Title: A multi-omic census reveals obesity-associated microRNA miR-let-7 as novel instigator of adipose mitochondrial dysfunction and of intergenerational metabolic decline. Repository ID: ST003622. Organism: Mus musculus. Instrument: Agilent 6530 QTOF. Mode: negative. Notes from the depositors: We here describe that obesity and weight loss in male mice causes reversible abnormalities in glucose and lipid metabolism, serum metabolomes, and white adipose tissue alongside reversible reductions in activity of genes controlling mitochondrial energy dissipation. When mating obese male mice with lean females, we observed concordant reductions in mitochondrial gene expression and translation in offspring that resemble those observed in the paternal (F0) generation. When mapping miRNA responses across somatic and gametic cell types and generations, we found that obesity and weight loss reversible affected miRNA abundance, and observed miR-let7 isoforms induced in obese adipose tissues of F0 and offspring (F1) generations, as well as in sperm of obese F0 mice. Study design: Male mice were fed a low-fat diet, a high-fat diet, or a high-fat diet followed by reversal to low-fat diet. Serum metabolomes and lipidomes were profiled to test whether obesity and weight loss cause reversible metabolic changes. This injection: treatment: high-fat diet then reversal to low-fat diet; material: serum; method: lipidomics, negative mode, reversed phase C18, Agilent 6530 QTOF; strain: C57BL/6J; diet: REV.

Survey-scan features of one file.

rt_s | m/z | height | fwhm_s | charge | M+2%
79 | 598.370 | 2.6e3 | 7 | 1 | -
79 | 475.213 | 2.2e3 | 20 | - | -
79 | 512.322 | 1.3e3 | 11 | - | -
79 | 267.091 | 1.1e3 | 8 | - | -
79 | 297.083 | 1.1e3 | 6 | - | -
80 | 300.008 | 1.8e3 | 57 | - | -
80 | 321.235 | 1.3e3 | 7 | - | -
80 | 527.298 | 1.3e3 | 8 | - | -
80 | 282.249 | 1.2e3 | 37 | - | -
80 | 212.096 | 1.2e3 | 3 | - | -
80 | 820.353 | 2.3e3 | 7 | - | -
80 | 269.095 | 2.1e3 | 5 | - | -
80 | 640.378 | 1.8e3 | 11 | 1 | -
80 | 565.181 | 1.2e3 | 5 | - | -
81 | 211.168 | 2.4e3 | 6 | - | -
81 | 239.064 | 2.1e3 | 5 | - | -
81 | 902.355 | 1.8e3 | 10 | - | -
81 | 302.999 | 1.8e3 | 32 | - | -
81 | 584.353 | 1.5e3 | 8 | - | -
81 | 1183.711 | 2.6e3 | 7 | 1 | 34
81 | 634.334 | 2.5e3 | 9 | 1 | -
81 | 363.173 | 1.6e3 | 5 | - | -
81 | 1259.699 | 1.2e3 | 6 | 1 | -
81 | 678.340 | 1.1e3 | 6 | - | -
82 | 1265.714 | 1.6e3 | 6 | 1 | -
82 | 236.969 | 1.1e3 | 5 | - | -
82 | 367.229 | 2.8e3 | 8 | 1 | -
82 | 739.355 | 2.7e3 | 8 | 1 | -
82 | 569.342 | 2.2e3 | 6 | - | -
82 | 241.215 | 1.5e3 | 13 | - | -
82 | 821.354 | 1.4e3 | 10 | - | -
82 | 417.241 | 1.2e3 | 7 | - | -
82 | 760.337 | 1.2e3 | 10 | - | -
83 | 221.021 | 2.3e3 | 5 | - | -
83 | 319.223 | 3.0e3 | 4 | - | -
83 | 826.370 | 2.2e3 | 10 | - | -
83 | 253.030 | 1.8e3 | 48 | - | -
83 | 381.253 | 1.4e3 | 6 | - | -
84 | 499.299 | 3.2e3 | 9 | - | -
84 | 337.232 | 1.5e3 | 8 | - | -
84 | 908.373 | 1.1e3 | 11 | 1 | -
84 | 352.214 | 1.1e3 | 12 | - | -
84 | 225.004 | 2.3e3 | 10 | - | -
84 | 269.092 | 1.6e3 | 5 | - | -
85 | 673.394 | 2.2e3 | 11 | 1 | -
85 | 221.016 | 2.0e3 | 9 | - | -
85 | 629.364 | 2.7e3 | 30 | - | -
85 | 712.360 | 1.4e3 | 11 | - | -
85 | 629.190 | 1.3e3 | 6 | - | -
85 | 294.179 | 1.3e3 | 9 | - | -
86 | 224.024 | 2.7e3 | 44 | - | -
86 | 305.215 | 2.1e3 | 8 | - | -
86 | 291.007 | 2.1e3 | 72 | - | -
87 | 560.298 | 2.2e3 | 7 | 1 | -
87 | 401.137 | 2.1e3 | 14 | - | -
87 | 171.097 | 1.7e3 | 9 | - | -
87 | 202.028 | 1.2e3 | 5 | - | -
87 | 425.269 | 2.3e3 | 13 | - | -
88 | 101.004 | 2.0e3 | 3 | - | -
88 | 354.214 | 1.1e3 | 4 | - | -
89 | 454.263 | 2.7e3 | 6 | - | -
89 | 397.231 | 1.2e3 | 3 | - | -
89 | 536.263 | 2.1e3 | 7 | - | -
90 | 422.140 | 1.6e3 | 12 | - | -
90 | 631.378 | 1.3e3 | 16 | - | -
92 | 630.374 | 2.5e3 | 16 | - | -
92 | 358.997 | 1.2e3 | 14 | - | -
92 | 389.288 | 2.6e3 | 50 | - | -
92 | 101.002 | 1.9e3 | 15 | - | -
93 | 511.361 | 3.0e3 | 7 | 1 | -
93 | 389.191 | 2.1e3 | 12 | - | -
93 | 373.009 | 1.3e3 | 11 | - | -
94 | 113.070 | 3.3e3 | 7 | - | -
94 | 305.214 | 1.7e3 | 26 | - | -
94 | 455.278 | 1.6e3 | 10 | - | -
94 | 688.381 | 1.2e3 | 9 | - | -
95 | 436.282 | 2.6e3 | 5 | - | -
95 | 456.994 | 1.8e3 | 84 | - | -
95 | 688.390 | 1.2e3 | 11 | - | -
96 | 353.201 | 2.4e3 | 18 | - | -
96 | 586.348 | 1.3e3 | 8 | - | -
96 | 302.997 | 1.1e3 | 8 | - | -
97 | 159.976 | 2.1e3 | 24 | - | -
97 | 155.004 | 1.9e3 | 10 | - | -
97 | 226.979 | 1.3e3 | 18 | - | -
98 | 331.187 | 1.7e3 | 7 | - | -
98 | 422.145 | 1.3e3 | 3 | - | -
98 | 171.097 | 1.2e3 | 3 | - | -
98 | 594.375 | 1.4e3 | 8 | - | -
98 | 202.034 | 1.2e3 | 3 | - | -
98 | 379.243 | 1.2e3 | 5 | - | -
98 | 454.117 | 1.1e3 | 17 | - | -
99 | 566.378 | 2.2e3 | 8 | 1 | -
99 | 297.242 | 3.3e3 | 9 | - | -
99 | 541.317 | 2.2e3 | 18 | - | -
99 | 146.973 | 1.1e3 | 10 | - | -
100 | 240.973 | 1.1e3 | 7 | - | -
100 | 155.001 | 2.0e3 | 4 | - | -
100 | 213.184 | 1.6e3 | 9 | - | -
100 | 397.227 | 1.4e3 | 19 | - | -
101 | 585.343 | 2.6e3 | 15 | - | -
101 | 709.019 | 1.1e3 | 22 | - | -
102 | 174.001 | 2.5e3 | 24 | - | -
102 | 255.010 | 1.1e3 | 13 | - | -
103 | 448.174 | 1.1e3 | 14 | - | -
103 | 197.962 | 2.3e3 | 20 | - | -
103 | 221.019 | 2.2e3 | 7 | - | -
103 | 401.132 | 2.1e3 | 7 | - | -
103 | 585.353 | 1.9e3 | 4 | - | -
104 | 337.218 | 1.3e3 | 5 | - | -
104 | 687.408 | 1.2e3 | 12 | - | -
105 | 376.101 | 1.9e3 | 24 | - | -
105 | 454.120 | 1.1e3 | 2 | - | -
106 | 309.174 | 3.3e3 | 25 | - | -
106 | 423.271 | 1.7e3 | 4 | - | -
106 | 620.999 | 1.4e3 | 25 | - | -
106 | 215.032 | 1.1e3 | 4 | - | -
106 | 217.121 | 2.3e3 | 15 | - | -
106 | 423.152 | 1.9e3 | 6 | - | -
106 | 422.143 | 1.5e3 | 5 | - | -
107 | 373.009 | 1.4e3 | 21 | - | -
107 | 454.115 | 1.2e3 | 4 | - | -
107 | 555.342 | 1.1e3 | 4 | - | -
108 | 462.296 | 1.1e3 | 7 | - | -
108 | 101.001 | 1.8e3 | 4 | - | -
109 | 150.998 | 1.9e3 | 93 | - | -
109 | 203.027 | 1.2e3 | 23 | - | -
109 | 269.087 | 1.8e3 | 17 | - | -
109 | 253.034 | 1.5e3 | 6 | - | -
109 | 157.084 | 1.1e3 | 8 | - | -
110 | 221.023 | 2.7e3 | 3 | - | -
110 | 640.346 | 1.1e3 | 3 | 1 | -
110 | 352.211 | 1.1e3 | 20 | - | -
111 | 828.386 | 3.0e3 | 12 | - | -
111 | 389.274 | 2.4e3 | 6 | - | -
111 | 172.030 | 1.3e3 | 20 | - | -
111 | 358.996 | 1.3e3 | 4 | - | -
111 | 586.369 | 1.2e3 | 8 | - | -
111 | 275.200 | 2.4e3 | 7 | - | -
111 | 292.031 | 2.0e3 | 9 | - | -
111 | 568.357 | 1.6e3 | 11 | - | -
111 | 463.284 | 1.4e3 | 8 | - | -
112 | 306.025 | 1.9e3 | 62 | - | -
112 | 520.909 | 1.9e3 | 6 | - | -
112 | 792.856 | 1.7e3 | 5 | - | -
112 | 183.004 | 1.3e3 | 9 | - | -
112 | 762.355 | 1.3e3 | 10 | - | -
112 | 561.339 | 1.3e3 | 7 | - | -
112 | 358.294 | 3.2e3 | 6 | 1 | -
112 | 233.027 | 3.1e3 | 38 | - | -
112 | 1187.743 | 2.7e3 | 7 | 1 | 33
112 | 181.009 | 1.8e3 | 12 | - | -
112 | 1269.747 | 1.8e3 | 8 | 1 | -
112 | 419.254 | 1.6e3 | 9 | - | -
112 | 202.037 | 1.6e3 | 5 | - | -
112 | 1040.038 | 1.5e3 | 3 | - | -
112 | 656.887 | 1.2e3 | 9 | - | -
112 | 1351.751 | 1.2e3 | 8 | 1 | -
113 | 475.211 | 2.3e3 | 38 | 1 | -
113 | 643.392 | 2.2e3 | 9 | 1 | -
113 | 234.975 | 1.8e3 | 54 | - | -
113 | 302.999 | 1.8e3 | 12 | - | -
113 | 612.384 | 1.5e3 | 8 | 1 | -
113 | 255.013 | 1.5e3 | 9 | - | -
113 | 171.131 | 1.3e3 | 7 | - | -
113 | 584.566 | 1.2e3 | 4 | - | -
113 | 231.047 | 1.7e3 | 9 | - | -
113 | 401.138 | 1.6e3 | 8 | - | -
113 | 910.389 | 1.6e3 | 13 | - | -
113 | 640.338 | 1.4e3 | 8 | - | -
114 | 822.369 | 2.8e3 | 10 | 1 | -
114 | 904.372 | 2.0e3 | 12 | - | -
114 | 283.032 | 1.7e3 | 22 | - | -
114 | 422.130 | 1.7e3 | 4 | - | -
114 | 383.173 | 1.3e3 | 8 | - | -
114 | 333.203 | 1.8e3 | 6 | - | -
114 | 829.388 | 1.5e3 | 11 | - | -
114 | 375.179 | 1.3e3 | 22 | - | -
114 | 609.390 | 1.1e3 | 8 | - | -
114 | 138.021 | 1.1e3 | 4 | - | -
115 | 747.386 | 2.7e3 | 9 | - | -
115 | 461.293 | 2.5e3 | 7 | 1 | -
115 | 497.292 | 1.4e3 | 14 | - | -
115 | 462.367 | 1.2e3 | 9 | - | -
115 | 823.382 | 1.1e3 | 2 | - | -
116 | 155.002 | 2.1e3 | 11 | - | -
116 | 375.181 | 1.1e3 | 8 | - | -
116 | 340.124 | 1.9e3 | 80 | - | -
116 | 195.085 | 1.7e3 | 8 | - | -
116 | 202.031 | 1.2e3 | 9 | - | -
116 | 252.202 | 1.2e3 | 8 | - | -
117 | 511.362 | 1.8e3 | 7 | 1 | -
117 | 335.034 | 1.7e3 | 44 | - | -
117 | 219.001 | 1.5e3 | 18 | - | -
117 | 292.028 | 1.9e3 | 10 | - | -
118 | 225.002 | 3.0e3 | 25 | - | -
118 | 299.201 | 2.2e3 | 8 | 1 | -
118 | 219.005 | 1.6e3 | 41 | - | -
118 | 381.209 | 1.3e3 | 4 | - | -
118 | 283.037 | 1.6e3 | 4 | - | -
119 | 305.216 | 1.4e3 | 4 | - | -
119 | 309.176 | 2.1e3 | 8 | - | -
119 | 240.975 | 1.3e3 | 15 | - | -
120 | 353.204 | 1.6e3 | 9 | - | -
120 | 171.096 | 1.5e3 | 11 | - | -
121 | 373.010 | 1.5e3 | 24 | - | -
121 | 359.003 | 1.1e3 | 5 | - | -
122 | 341.110 | 3.2e3 | 95 | 1 | -
122 | 239.200 | 2.0e3 | 14 | - | -
123 | 430.156 | 1.5e3 | 46 | - | -
123 | 174.001 | 3.0e3 | 52 | - | -
123 | 132.867 | 1.9e3 | 24 | - | -
123 | 421.254 | 1.5e3 | 4 | - | -
124 | 195.081 | 1.5e3 | 27 | - | -
124 | 690.394 | 1.2e3 | 9 | 1 | -
124 | 337.221 | 1.2e3 | 6 | - | -
124 | 423.147 | 1.6e3 | 11 | - | -
124 | 388.029 | 1.2e3 | 51 | - | -
125 | 233.026 | 2.2e3 | 24 | - | -
125 | 253.034 | 1.5e3 | 7 | - | -
125 | 454.117 | 1.4e3 | 11 | - | -
125 | 374.992 | 2.6e3 | 95 | - | -
125 | 101.003 | 2.1e3 | 9 | - | -
125 | 291.198 | 1.6e3 | 27 | - | -
125 | 599.355 | 1.2e3 | 5 | - | -
126 | 478.987 | 1.1e3 | 20 | - | -
126 | 277.188 | 1.4e3 | 2 | - | -
126 | 325.180 | 1.4e3 | 11 | - | -
126 | 305.217 | 1.3e3 | 4 | - | -
126 | 358.997 | 1.2e3 | 33 | - | -
127 | 549.196 | 1.6e3 | 6 | - | -
127 | 637.213 | 1.3e3 | 7 | - | -
127 | 430.315 | 1.1e3 | 7 | - | -
127 | 555.212 | 1.8e3 | 7 | 1 | -
127 | 631.200 | 1.8e3 | 6 | - | -
127 | 283.033 | 1.5e3 | 9 | - | -
127 | 599.360 | 1.4e3 | 8 | 1 | -
127 | 240.972 | 1.1e3 | 8 | - | -
128 | 217.122 | 2.2e3 | 9 | - | -
128 | 467.192 | 2.0e3 | 8 | - | -
128 | 159.976 | 1.9e3 | 13 | - | -
128 | 253.136 | 1.4e3 | 11 | - | -
128 | 482.150 | 1.4e3 | 36 | - | -
128 | 225.006 | 2.3e3 | 10 | - | -
128 | 363.174 | 1.8e3 | 8 | - | -
128 | 312.177 | 1.7e3 | 6 | - | -
128 | 339.211 | 1.4e3 | 8 | - | -
129 | 385.188 | 1.9e3 | 6 | 1 | -
129 | 146.973 | 1.2e3 | 9 | - | -
129 | 134.864 | 1.5e3 | 33 | - | -
129 | 463.295 | 1.1e3 | 6 | - | -
130 | 384.310 | 2.7e3 | 7 | 1 | -
130 | 223.136 | 1.4e3 | 3 | - | -
130 | 311.167 | 1.3e3 | 7 | - | -
130 | 653.402 | 1.9e3 | 5 | 1 | -
130 | 300.008 | 1.5e3 | 57 | - | -
130 | 454.120 | 1.4e3 | 8 | - | -
131 | 283.033 | 1.2e3 | 5 | - | -
131 | 203.026 | 1.1e3 | 9 | - | -
132 | 253.030 | 1.6e3 | 21 | - | -
132 | 477.300 | 1.4e3 | 8 | - | -
132 | 146.971 | 1.4e3 | 5 | - | -
132 | 709.020 | 1.3e3 | 24 | - | -
133 | 423.149 | 1.8e3 | 12 | 1 | -
133 | 253.137 | 1.1e3 | 11 | - | -
134 | 448.176 | 1.2e3 | 20 | - | -
135 | 423.143 | 1.7e3 | 12 | - | -
135 | 299.257 | 2.5e3 | 9 | - | -
135 | 158.937 | 1.7e3 | 31 | - | -
136 | 197.962 | 2.5e3 | 48 | - | -
136 | 454.116 | 1.4e3 | 37 | - | -
137 | 403.120 | 1.1e3 | 11 | - | -
137 | 225.003 | 2.3e3 | 12 | - | -
137 | 221.016 | 1.7e3 | 12 | - | -
137 | 413.196 | 1.2e3 | 5 | - | -
138 | 482.152 | 1.3e3 | 11 | - | -
138 | 608.388 | 1.3e3 | 7 | - | -
138 | 538.996 | 1.6e3 | 36 | - | -
138 | 195.086 | 1.5e3 | 7 | - | -
139 | 523.227 | 1.4e3 | 8 | - | -
139 | 703.002 | 1.3e3 | 27 | - | -
139 | 216.934 | 1.8e3 | 7 | - | -
139 | 101.004 | 1.7e3 | 4 | - | -
139 | 555.335 | 1.1e3 | 5 | - | -
140 | 218.930 | 1.6e3 | 4 | - | -
141 | 383.221 | 1.9e3 | 9 | - | -
141 | 265.212 | 1.4e3 | 10 | - | -
141 | 373.011 | 1.2e3 | 9 | - | -
142 | 283.036 | 1.4e3 | 14 | - | -
142 | 221.012 | 1.8e3 | 4 | - | -
143 | 146.972 | 1.4e3 | 5 | - | -
143 | 555.337 | 1.3e3 | 7 | 1 | -
143 | 311.170 | 1.9e3 | 3 | - | -
144 | 197.048 | 1.5e3 | 16 | - | -
145 | 311.174 | 2.6e3 | 7 | - | -
145 | 722.498 | 1.3e3 | 14 | - | -
145 | 219.005 | 1.2e3 | 4 | - | -
145 | 553.417 | 1.4e3 | 5 | 1 | -
145 | 776.431 | 1.3e3 | 7 | - | -
145 | 595.343 | 1.2e3 | 6 | - | -
146 | 739.217 | 1.9e3 | 9 | 1 | -
146 | 395.238 | 1.7e3 | 8 | - | -
146 | 375.185 | 1.2e3 | 9 | - | -
146 | 745.234 | 1.1e3 | 14 | - | -
146 | 775.435 | 2.5e3 | 4 | 1 | -
146 | 851.417 | 1.9e3 | 7 | 1 | -
146 | 582.232 | 1.7e3 | 9 | 1 | -
146 | 477.235 | 1.5e3 | 7 | - | -
146 | 515.200 | 1.3e3 | 5 | - | -
146 | 887.629 | 1.3e3 | 4 | 1 | -
146 | 553.196 | 1.2e3 | 7 | - | -
146 | 630.314 | 1.1e3 | 10 | - | -
146 | 435.191 | 1.1e3 | 4 | - | -
147 | 687.410 | 3.1e3 | 5 | 1 | 16
147 | 471.194 | 2.5e3 | 8 | - | -
147 | 775.431 | 2.4e3 | 7 | 1 | -
147 | 663.231 | 2.3e3 | 9 | 1 | -
147 | 433.199 | 2.1e3 | 7 | - | -
147 | 1174.220 | 2.0e3 | 7 | 1 | -
147 | 171.097 | 1.5e3 | 12 | - | -
147 | 857.435 | 1.4e3 | 7 | 1 | -
147 | 806.437 | 1.2e3 | 8 | - | -
147 | 733.202 | 1.2e3 | 7 | - | -
147 | 933.422 | 1.1e3 | 6 | - | -
147 | 741.508 | 3.0e3 | 6 | 1 | 29
147 | 769.415 | 2.3e3 | 5 | 1 | -
147 | 523.259 | 2.0e3 | 5 | 1 | 46
147 | 605.405 | 1.6e3 | 6 | - | -
147 | 711.316 | 1.6e3 | 8 | - | -
147 | 823.512 | 1.4e3 | 6 | 1 | -
147 | 805.627 | 1.3e3 | 5 | - | -
148 | 577.316 | 3.2e3 | 8 | 1 | -
148 | 349.206 | 2.2e3 | 8 | 1 | -
148 | 601.279 | 1.9e3 | 11 | 1 | -
148 | 352.207 | 1.9e3 | 8 | - | -
148 | 447.228 | 1.6e3 | 7 | - | -
148 | 609.506 | 1.5e3 | 6 | 1 | -
148 | 594.347 | 1.5e3 | 7 | - | -
148 | 403.205 | 1.4e3 | 9 | - | -
148 | 821.221 | 1.4e3 | 12 | - | -
148 | 392.260 | 1.3e3 | 4 | - | -
148 | 953.596 | 1.2e3 | 7 | 1 | -
148 | 639.400 | 2.5e3 | 8 | 1 | -
148 | 321.203 | 2.2e3 | 8 | - | -
148 | 197.963 | 1.5e3 | 6 | - | -
148 | 553.202 | 1.3e3 | 4 | - | -
149 | 629.311 | 2.9e3 | 9 | - | -
149 | 422.135 | 2.0e3 | 7 | - | -
149 | 325.210 | 1.7e3 | 5 | - | -
149 | 219.003 | 1.3e3 | 9 | - | -
150 | 305.213 | 2.0e3 | 32 | - | -
150 | 311.170 | 2.6e3 | 7 | - | -
150 | 217.122 | 1.8e3 | 7 | - | -
150 | 221.009 | 1.2e3 | 5 | - | -
150 | 269.244 | 1.1e3 | 14 | - | -
151 | 181.067 | 1.2e3 | 4 | - | -
152 | 655.419 | 2.4e3 | 6 | 1 | -
152 | 197.051 | 1.6e3 | 6 | - | -
153 | 225.006 | 2.1e3 | 3 | - | -
153 | 218.933 | 1.1e3 | 7 | - | -
154 | 291.005 | 1.7e3 | 3 | - | -
154 | 146.972 | 1.2e3 | 6 | - | -
154 | 403.118 | 1.2e3 | 18 | - | -
155 | 181.070 | 1.7e3 | 17 | - | -
155 | 121.031 | 1.4e3 | 26 | - | -
155 | 307.225 | 1.3e3 | 6 | - | -
155 | 283.031 | 1.2e3 | 26 | - | -
155 | 448.172 | 1.1e3 | 3 | - | -
156 | 113.070 | 2.9e3 | 2 | - | -
156 | 233.027 | 2.0e3 | 19 | - | -
156 | 226.978 | 1.3e3 | 30 | - | -
156 | 292.023 | 1.3e3 | 7 | - | -
156 | 234.974 | 1.3e3 | 12 | - | -
156 | 381.229 | 1.2e3 | 16 | - | -
156 | 445.325 | 1.5e3 | 4 | - | -
156 | 195.080 | 1.3e3 | 8 | - | -
156 | 444.332 | 1.3e3 | 5 | - | -
156 | 325.186 | 1.3e3 | 23 | - | -
157 | 545.013 | 2.8e3 | 53 | - | -
157 | 225.005 | 2.0e3 | 13 | - | -
157 | 221.015 | 1.4e3 | 5 | - | -
157 | 277.211 | 3.1e3 | 2 | - | -
157 | 146.969 | 1.4e3 | 18 | - | -
158 | 422.143 | 1.8e3 | 12 | - | -
158 | 158.937 | 1.3e3 | 13 | - | -
158 | 323.218 | 3.0e3 | 6 | 1 | -
158 | 217.122 | 1.9e3 | 5 | - | -
159 | 397.226 | 2.1e3 | 24 | - | -
159 | 549.320 | 1.7e3 | 7 | - | -
160 | 138.019 | 1.6e3 | 98 | - | -
160 | 219.004 | 1.5e3 | 25 | - | -
160 | 709.018 | 1.3e3 | 16 | - | -
160 | 195.084 | 1.2e3 | 3 | - | -
161 | 253.032 | 1.2e3 | 13 | - | -
161 | 627.016 | 2.0e3 | 17 | - | -
161 | 475.210 | 1.6e3 | 32 | - | -
161 | 425.256 | 1.3e3 | 15 | - | -
161 | 633.032 | 1.1e3 | 16 | - | -
161 | 752.508 | 1.1e3 | 7 | - | -
161 | 448.171 | 1.1e3 | 7 | - | -
